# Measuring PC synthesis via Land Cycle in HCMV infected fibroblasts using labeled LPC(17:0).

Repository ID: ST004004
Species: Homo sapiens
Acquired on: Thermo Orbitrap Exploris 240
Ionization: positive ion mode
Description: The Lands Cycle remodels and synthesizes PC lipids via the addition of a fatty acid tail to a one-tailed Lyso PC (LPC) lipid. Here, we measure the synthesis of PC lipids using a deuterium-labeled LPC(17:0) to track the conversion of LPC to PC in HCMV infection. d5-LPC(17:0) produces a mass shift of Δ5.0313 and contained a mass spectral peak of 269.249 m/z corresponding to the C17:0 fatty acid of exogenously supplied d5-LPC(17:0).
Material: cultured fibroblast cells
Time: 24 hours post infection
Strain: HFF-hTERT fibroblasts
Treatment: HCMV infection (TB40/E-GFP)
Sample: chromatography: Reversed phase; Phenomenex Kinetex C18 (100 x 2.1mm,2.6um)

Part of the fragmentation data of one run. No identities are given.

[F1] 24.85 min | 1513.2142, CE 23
- (157.428, 59)
- (202.089, 100)
- (228.960, 54)
- (306.728, 54)
- (640.670, 61)
- (931.318, 65)
- (1007.372, 61)

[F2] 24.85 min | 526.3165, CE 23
- (60.020, 89)
- (64.970, 84)
- (74.085, 95)
- (127.092, 82)
- (277.885, 100)

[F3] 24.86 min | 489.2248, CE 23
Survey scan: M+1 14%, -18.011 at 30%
- (55.913, 5)
- (79.894, 5)
- (202.089, 11)
- (228.969, 14)
- (339.050, 5)
- (396.351, 4)
- (489.225, 100)

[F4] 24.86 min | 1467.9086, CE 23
- (202.089, 28)
- (228.965, 100)
- (235.238, 17)
- (562.573, 15)
- (652.794, 16)
- (814.100, 20)
- (1090.242, 17)
- (1174.954, 21)
- (1337.804, 16)

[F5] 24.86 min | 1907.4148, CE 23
- (202.089, 29)
- (228.967, 100)
- (277.525, 17)
- (436.733, 16)
- (447.448, 18)
- (718.741, 18)
- (761.254, 17)
- (790.744, 19)
- (1068.160, 19)

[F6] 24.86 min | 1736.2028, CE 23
- (202.089, 100)
- (298.477, 55)
- (334.937, 51)
- (358.627, 51)
- (612.671, 54)
- (1332.468, 55)

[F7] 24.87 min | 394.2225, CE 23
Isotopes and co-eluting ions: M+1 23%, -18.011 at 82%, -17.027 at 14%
- (80.111, 78)
- (104.944, 70)
- (228.969, 100)

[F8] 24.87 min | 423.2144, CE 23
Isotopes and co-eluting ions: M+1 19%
- (88.978, 8)
- (100.036, 5)
- (108.973, 5)
- (404.699, 6)
- (423.214, 100)

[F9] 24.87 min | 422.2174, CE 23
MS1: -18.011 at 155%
- (51.988, 89)
- (61.086, 76)
- (62.081, 79)
- (146.925, 82)
- (209.942, 89)
- (264.233, 84)
- (371.872, 100)

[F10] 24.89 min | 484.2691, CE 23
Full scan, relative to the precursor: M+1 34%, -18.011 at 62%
- (87.951, 19)
- (116.917, 20)
- (122.981, 19)
- (193.084, 20)
- (228.968, 40)
- (484.276, 100)

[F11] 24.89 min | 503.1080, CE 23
- (77.085, 32)
- (125.861, 31)
- (149.045, 81)
- (236.828, 35)
- (281.052, 41)
- (299.061, 97)
- (415.037, 100)
- (503.110, 42)

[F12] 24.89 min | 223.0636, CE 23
- (130.067, 16)
- (182.945, 13)
- (202.089, 28)
- (223.064, 100)
